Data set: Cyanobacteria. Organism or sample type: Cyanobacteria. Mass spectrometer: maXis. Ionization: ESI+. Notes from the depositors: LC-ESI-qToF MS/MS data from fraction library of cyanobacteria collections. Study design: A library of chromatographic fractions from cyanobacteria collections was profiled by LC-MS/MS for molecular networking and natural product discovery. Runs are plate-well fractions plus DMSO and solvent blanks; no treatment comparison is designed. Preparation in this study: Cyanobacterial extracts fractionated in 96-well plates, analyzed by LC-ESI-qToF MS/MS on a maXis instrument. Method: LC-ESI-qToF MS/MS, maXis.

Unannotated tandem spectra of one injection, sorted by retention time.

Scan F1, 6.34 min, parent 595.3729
strong (>30%): 279.191 257.106 435.192 142.054 275.117 365.125 459.369 381.211 219.196 591.880 155.046 219.113 308.897 337.238 474.321 568.210 580.349 128.057 293.042 460.833 361.105 377.153

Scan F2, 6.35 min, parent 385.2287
strong (>30%): 339.191 383.220 217.080 269.145 340.189 289.129 383.271 218.087 173.030 249.922 261.160 271.092 203.045 329.148 197.051 340.111 356.202 375.209 163.038 199.150 271.116 299.060

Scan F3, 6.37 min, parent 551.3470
strong (>30%): 551.355
medium (5-30%): 478.204 335.195 506.163 492.222 172.065 265.329 339.271 433.227 437.189 194.973 257.108 467.120 215.087 257.170 395.121 236.155 370.819 400.034 367.106 516.311 188.062

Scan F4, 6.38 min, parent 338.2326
strong (>30%): 149.093 194.127
medium (5-30%): 235.129 150.095 319.221 209.114 223.131 261.222 195.129 167.103 263.160 320.227 236.130 151.070 235.159 277.213 148.088 296.259 287.152 292.232
weak (<5%): 249.144 193.118

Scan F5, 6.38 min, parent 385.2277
strong (>30%): 271.118 383.219 253.158 383.263 369.241 339.190 327.226 365.331 183.081 125.100 298.186 289.122 128.062 362.718 162.096 367.198 165.090 291.145 335.210 352.234 217.079 287.161

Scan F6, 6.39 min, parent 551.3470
strong (>30%): 551.353
medium (5-30%): 435.210 127.039 183.105 381.146 163.068 526.985 125.060 171.063 392.159 525.251 241.183 419.211 479.248 451.208 272.151 436.232 465.248 276.125 149.134 240.099 357.698

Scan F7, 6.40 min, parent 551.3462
strong (>30%): 551.353
medium (5-30%): 525.247 465.235
weak (<5%): 142.054 481.261 156.074 380.683 465.198 387.208 549.226 515.253 313.268 250.120 389.106 399.671 535.397 243.063 257.106 492.227 275.151 437.204 505.151

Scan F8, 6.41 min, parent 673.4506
strong (>30%): 359.216
medium (5-30%): 257.111 361.230 337.233 357.171 239.089 363.206 245.110 341.204 360.224 357.142 317.201 149.097 229.089 258.112 277.121 330.329 232.096 275.190 317.073 459.229 241.096

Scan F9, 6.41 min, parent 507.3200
strong (>30%): 421.218 215.087 166.094 141.047 469.238 476.539 479.551 189.095 290.116 141.021 257.103 133.063 275.170 456.252 505.302 155.069 268.202 325.166 335.191 413.209 491.255 505.804

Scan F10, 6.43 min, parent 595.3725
strong (>30%): 279.188 510.286 509.284 383.321 533.732 586.123 235.129 271.150 280.202 215.093 338.234 437.280 297.242 161.132 375.185 523.281 267.088 410.826 127.037 144.099 199.096 279.156

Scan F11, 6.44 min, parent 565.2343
strong (>30%): 550.221 522.226 536.243 547.233 463.238 521.222 337.242
medium (5-30%): 552.241 523.220 354.127 551.229 306.858 225.082 322.162 365.346 548.193 503.296 562.388 105.097 183.138 204.061 427.228

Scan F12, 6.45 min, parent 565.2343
strong (>30%): 565.242 550.215
medium (5-30%): 522.221 521.217 536.245 184.028 275.116 214.049 247.095 350.172 477.228 464.280 547.234 519.227 137.062 221.086 354.693 463.211 465.293 180.101 270.316 503.725

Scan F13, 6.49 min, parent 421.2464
strong (>30%): 419.277 419.183
medium (5-30%): 293.136 335.191 279.166 263.164 205.085 221.114 257.148 357.178 354.202 382.347 199.071 247.123 251.059 149.095 292.937 233.195 291.122 309.254 137.095 329.173

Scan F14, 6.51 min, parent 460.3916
strong (>30%): 219.092 377.200 247.207 440.241 337.209 166.053 300.082 145.102 225.147 287.920 133.035 134.100 176.109 192.092 311.308 121.065 307.021 313.148 419.170 458.388 142.061 331.140

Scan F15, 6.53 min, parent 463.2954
strong (>30%): 463.300
medium (5-30%): 461.400 460.398
weak (<5%): 206.994 337.163 377.190 171.062 461.292 225.096 389.140 156.070 244.968 223.147 139.116 333.862 365.124 419.192 186.077 218.066 416.228 134.098 333.237

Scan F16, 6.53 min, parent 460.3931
strong (>30%): 460.396
medium (5-30%): 442.317 219.092 251.081 168.010 419.180 287.268 363.218 383.301 234.126 188.999 105.052 381.176 179.002 439.351 441.166 156.074 333.113 204.100 277.207 361.223 134.096

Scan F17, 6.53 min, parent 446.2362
strong (>30%): 446.241
medium (5-30%): 443.333 301.173 287.157 261.146 444.354 318.146 247.131 313.028 411.249 123.046 158.107 379.197 183.979 339.193 381.230 409.789 140.068 217.120 409.092 401.180 273.153

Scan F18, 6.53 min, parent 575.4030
strong (>30%): 575.408
medium (5-30%): 245.130 398.184 530.489 465.193 573.517 163.106 235.135 263.116 535.244 203.055 233.216 247.110 491.192 486.347 160.120 219.210 231.105 466.241 350.197 399.340 321.047

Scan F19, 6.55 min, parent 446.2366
strong (>30%): 446.242
medium (5-30%): 443.326 207.101 444.283
weak (<5%): 377.192 337.234 405.778 444.336 212.010 359.239 137.057 161.018 269.073 283.268 249.142 295.692 331.220 189.070 245.119 116.055 165.013 369.194

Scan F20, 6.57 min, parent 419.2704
strong (>30%): 219.098 385.236 331.152
medium (5-30%): 132.052 417.275 386.237 371.192 293.134 395.132 346.713 383.177 377.200 337.718 201.092 385.162 348.145 192.104 193.082 206.096 205.077 362.745 193.120

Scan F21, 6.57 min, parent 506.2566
strong (>30%): 506.263
weak (<5%): 215.055 275.124 251.861 289.256 410.963 494.760 423.231 220.034 251.126 470.282 157.025 415.142 226.104 310.912 481.187 217.012 127.035 430.295 327.233 503.354 235.093

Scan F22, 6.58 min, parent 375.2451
strong (>30%): 375.249
medium (5-30%): 151.077 177.167 233.116 247.123 314.188 113.064
weak (<5%): 122.092 213.040 121.100 188.092 333.732 195.121 201.104 165.026 192.112 285.262 107.084 177.088 211.058 105.067 357.130

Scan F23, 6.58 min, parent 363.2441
strong (>30%): 363.250
medium (5-30%): 193.085 361.185 137.055 361.241 133.084 163.132 140.042 197.096 158.072 159.115 248.951 105.068 135.107 169.013 343.233 174.044 194.134 151.114 249.167 301.163 172.065

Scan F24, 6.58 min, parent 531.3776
strong (>30%): 531.385
medium (5-30%): 501.726 405.266 136.053 369.187 227.955 121.103 133.084 506.109 463.808 212.135 275.164 406.252 124.042 104.104 212.999 342.880 306.126 529.342
weak (<5%): 319.093 373.202 511.105

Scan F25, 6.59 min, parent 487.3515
strong (>30%): 452.257 218.061 182.081 257.119
medium (5-30%): 445.169 190.167 219.058 190.128 196.038 241.112 193.084 435.251 165.049 461.287 401.170 413.707 143.970 443.197 451.178 453.264 125.097 146.063

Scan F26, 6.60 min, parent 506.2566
strong (>30%): 506.263
weak (<5%): 207.189 239.157 128.953 504.297 342.246 467.192 488.343 149.136 107.967 381.196 438.984 349.055 419.170 281.082 296.223 486.998 109.097 151.106 186.135 111.077 229.068

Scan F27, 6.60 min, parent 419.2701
strong (>30%): 419.276
medium (5-30%): 293.133 207.097 291.119
weak (<5%): 219.097 332.155 385.235 187.086 246.123 287.151 180.072 310.137 159.042 301.153 319.236 338.230 377.235 195.100 229.074 243.147 149.099 181.083

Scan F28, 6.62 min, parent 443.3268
strong (>30%): 443.330
medium (5-30%): 353.200 245.110 197.137 252.091 391.150 410.261 363.165 231.078 441.760 185.160 387.893 217.082 427.318 169.124 183.137 211.075 395.242 174.094 181.050 183.067 206.099

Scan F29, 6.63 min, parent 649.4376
strong (>30%): 649.445 337.233
medium (5-30%): 333.195 338.243 364.087 163.121 631.387 128.955 176.984 638.312 308.110 527.267 294.185 207.100 345.009 179.109 277.108 491.170 535.235 407.178 556.777 208.101

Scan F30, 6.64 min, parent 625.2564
strong (>30%): 625.259
medium (5-30%): 551.229 552.226 553.235 344.104 621.451 319.160 125.110 166.099 321.251 391.315 437.278 369.144 240.969 478.200 329.194 430.260 560.832 622.207 181.085 333.202 286.237

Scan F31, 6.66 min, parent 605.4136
strong (>30%): 605.420
medium (5-30%): 312.257 377.969 406.030 473.246 119.087 227.071 319.235 275.140 545.739 195.108 359.208 539.198 603.778 443.695 535.304 434.810 136.069 275.110 301.121 430.938 475.262

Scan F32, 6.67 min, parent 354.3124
strong (>30%): 331.299 231.099 332.301 313.291 314.290 296.279
medium (5-30%): 131.086 352.277 190.094 331.345 268.250 311.171 117.075 205.117 97.100 271.240 194.941 147.120 288.921 303.269 349.316 109.064

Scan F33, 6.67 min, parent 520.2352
strong (>30%): 520.241
medium (5-30%): 517.369 518.336 188.102 91.052 235.141 371.669 441.242 151.011 342.253 177.018 389.804 518.591 236.134 485.014 469.849 209.081 317.059 473.207 462.822 371.036 432.228

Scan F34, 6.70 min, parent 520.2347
strong (>30%): 520.242
medium (5-30%): 517.369 355.225 418.995
weak (<5%): 414.100 359.024 158.974 283.014 345.102 361.230 492.822 244.075 434.217 338.863 418.254 517.238 385.651 504.247 200.117 341.054 466.001 506.225

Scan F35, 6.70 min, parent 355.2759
strong (>30%): 355.280
medium (5-30%): 331.303 313.290 353.287 332.302 190.103 231.095 295.286
weak (<5%): 314.289 331.245 91.083 99.066 129.072 249.315 219.140 220.944 301.719 133.087 333.299 337.213 230.117 338.299

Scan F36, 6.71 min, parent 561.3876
strong (>30%): 277.161 479.372 270.311 476.222 534.794 239.055 438.696 234.162 559.348 449.185 272.321 293.196 313.173 371.063 546.219 422.244 547.247 322.090 333.222 477.189 226.955 357.054

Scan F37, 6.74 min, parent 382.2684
strong (>30%): 380.206 366.279 219.140 192.164 314.145 105.073 334.197 128.028 269.164 229.206 341.208 380.284 109.099 270.308 286.699 299.063 311.256 317.211 343.175 304.269 352.279 129.071

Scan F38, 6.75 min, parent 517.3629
strong (>30%): 517.369
medium (5-30%): 514.397 256.162 428.162 153.122 368.281 471.162 515.370 405.277 422.285 171.968 407.363 132.100 514.363 158.994 199.149 133.084 201.160 293.213 478.261 249.151 445.261

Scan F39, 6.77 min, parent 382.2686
strong (>30%): 382.273
medium (5-30%): 318.273 340.852 259.140 127.032 305.245 240.932 129.071 306.251 380.298 206.147 139.069 270.311 379.329 158.982 367.189 165.046 342.095
weak (<5%): 103.982 271.330 245.062 350.119

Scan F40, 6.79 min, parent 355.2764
strong (>30%): 355.280
medium (5-30%): 331.299 332.300 313.291
weak (<5%): 314.291 333.291 295.285 117.073 179.069 95.018 289.929 153.163 309.170 338.735 157.120 312.289 237.202 251.103 262.237 318.265 347.224 131.089

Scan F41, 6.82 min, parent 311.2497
strong (>30%): 311.254
medium (5-30%): 309.133 210.133 195.846 249.151 194.112 127.080 290.184 309.250 202.010 237.111 165.126
weak (<5%): 134.973 173.076 183.003 241.053 267.121 207.112 135.042 169.863 271.327 288.931

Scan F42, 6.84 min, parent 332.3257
strong (>30%): 332.328
medium (5-30%): 307.161 240.267 284.176 111.115 214.037 92.058 262.921 113.992 172.022 330.242 173.097 204.103 228.977 295.271 173.005 253.217 321.237 161.064 310.193
weak (<5%): 224.917 243.100

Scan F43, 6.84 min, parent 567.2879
strong (>30%): 567.292
medium (5-30%): 538.252 494.267 565.246 421.239 295.160 479.237 565.366 466.230 463.259
weak (<5%): 465.206 525.107 311.923 112.952 480.238 554.098 425.202 564.633 451.223 495.265 133.086 362.930

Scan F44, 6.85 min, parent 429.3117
strong (>30%): 429.315
medium (5-30%): 265.088 342.095 313.274 120.991 302.186 335.023 146.057 173.131 211.106 272.178 192.125 364.893 290.709 303.186 411.324 296.171 395.222 145.094 116.102 138.984 335.190

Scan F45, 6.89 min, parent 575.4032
strong (>30%): 573.299 265.147 573.470 556.876 343.883 381.946 313.272 387.294 235.154 407.203 362.324 307.220 326.132 91.052 493.242 500.883 572.360 314.188 573.350 269.204 540.697 216.040

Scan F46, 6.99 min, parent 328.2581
strong (>30%): 328.263
medium (5-30%): 105.070 307.216 130.061 131.084 294.275 219.161 246.182 220.123 129.068 158.104 103.050 171.024 218.910 325.162 326.384 209.139 267.262 119.085 106.071 233.155 309.170

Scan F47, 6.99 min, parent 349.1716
strong (>30%): 349.177
medium (5-30%): 219.128 153.011 259.129 289.049 288.082 308.225 148.087 185.125 347.213 274.193 311.712 218.122 261.142 275.163 330.094 305.141 105.067 211.075 248.156 235.126 269.174

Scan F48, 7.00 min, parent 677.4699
strong (>30%): 382.270
medium (5-30%): 383.274 677.477 349.176 675.428 570.352 219.119 312.138 372.187 466.177 287.110 310.112 273.018 613.380 199.028 317.205 273.149 349.289 157.085 239.132 348.294 402.273

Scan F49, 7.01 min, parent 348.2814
strong (>30%): 348.286
weak (<5%): 261.146 270.317 235.132 329.237 221.114 259.126 337.867 288.061 223.121 320.253 205.996 246.232 346.246 331.259 338.262 345.323 288.143 328.232 157.095 160.136 227.140

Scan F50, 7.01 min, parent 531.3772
strong (>30%): 531.382
medium (5-30%): 97.000 156.039 420.283 382.265
weak (<5%): 273.123 460.312 432.203 259.197 167.006 303.148 313.264 405.269 349.289 365.235 419.186 324.222 421.401 498.306 173.076 190.155 252.100

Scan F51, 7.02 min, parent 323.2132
strong (>30%): 294.278
medium (5-30%): 231.172 321.240 277.176 303.297 137.060 184.167 136.076 205.123 294.939 123.084 182.951 197.104 224.207 306.254
weak (<5%): 198.180 321.272 160.113 210.234 157.085 207.170 235.187

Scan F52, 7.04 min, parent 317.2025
strong (>30%): 317.207
medium (5-30%): 159.112 133.095 131.080 132.091 242.089 190.089 161.028 310.119 203.101 297.272 315.223
weak (<5%): 275.090 291.134 274.183 315.188 151.111 161.130 213.165 227.176 315.130 227.200

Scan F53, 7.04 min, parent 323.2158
strong (>30%): 294.278
medium (5-30%): 321.237 321.179 277.177 137.059
weak (<5%): 184.166

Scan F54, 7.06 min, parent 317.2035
strong (>30%): 317.206
medium (5-30%): 315.161 233.079 259.154 188.061 189.059 233.261 218.019 103.054 174.033 255.178 267.123 298.288 163.106 171.115 128.057
weak (<5%): 217.047 263.195 173.094 166.066 315.231

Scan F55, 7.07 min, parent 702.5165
strong (>30%): 348.287 377.229
medium (5-30%): 349.290 378.231 382.269 379.243 369.244
weak (<5%): 377.294 339.178 326.905 207.190 362.937 388.030

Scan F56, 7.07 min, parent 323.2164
strong (>30%): 294.277
medium (5-30%): 277.180 321.239 278.181 321.179 109.068 305.247 295.114
weak (<5%): 192.136 295.280 198.195 265.172 266.886 157.142 203.141 97.068 221.109

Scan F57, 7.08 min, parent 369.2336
strong (>30%): 369.239
medium (5-30%): 367.262 193.082 245.107
weak (<5%): 325.210 359.275 270.193 147.119 309.159 341.215 195.108 196.978 322.111 330.239 349.251 350.376 111.043 236.045 196.055 201.157 253.002 355.270

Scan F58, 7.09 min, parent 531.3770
strong (>30%): 491.726 304.164 288.122 481.898 526.353 329.208 366.183 482.073 528.785 180.093 220.938 212.984 253.144 421.160 205.085 453.344 279.192 305.179 468.263 348.289 390.119 405.269

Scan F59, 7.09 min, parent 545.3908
strong (>30%): 543.387 507.492 133.097 279.229 414.772 168.036 297.128 506.063 531.737 543.294 126.092 135.061 235.135 380.170 483.547 406.275 485.137 320.107 362.843 531.241 221.112 239.027

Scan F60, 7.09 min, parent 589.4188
strong (>30%): 589.427
medium (5-30%): 421.782 399.204 541.053 505.230 238.101 263.123 291.157 459.275 522.833 453.034 579.309 509.184 387.744 423.197 455.190 161.094 248.156 271.131 273.877 412.238 456.523

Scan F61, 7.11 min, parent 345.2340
strong (>30%): 345.238
medium (5-30%): 343.225 259.130 162.088 329.243
weak (<5%): 202.177 274.180 201.123 178.095 272.141 296.713 331.753 279.217 326.204 343.189 181.099 183.108 225.165 233.107 336.709 287.164 208.955

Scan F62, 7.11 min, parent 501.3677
strong (>30%): 501.371
medium (5-30%): 343.252 285.198 493.772 422.269 278.133 422.154 245.106 323.245 140.073 329.303 378.229 236.142 317.208 213.124 279.056 309.163 355.030 195.145 458.278 226.947 412.316

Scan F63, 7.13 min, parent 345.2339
strong (>30%): 345.238
weak (<5%): 343.222 329.242 342.209 328.267 219.095 265.134 301.190 283.017 323.094 239.255 191.112 245.127 331.300 296.960 147.038 182.088 175.110 281.235 175.059 270.315 278.901
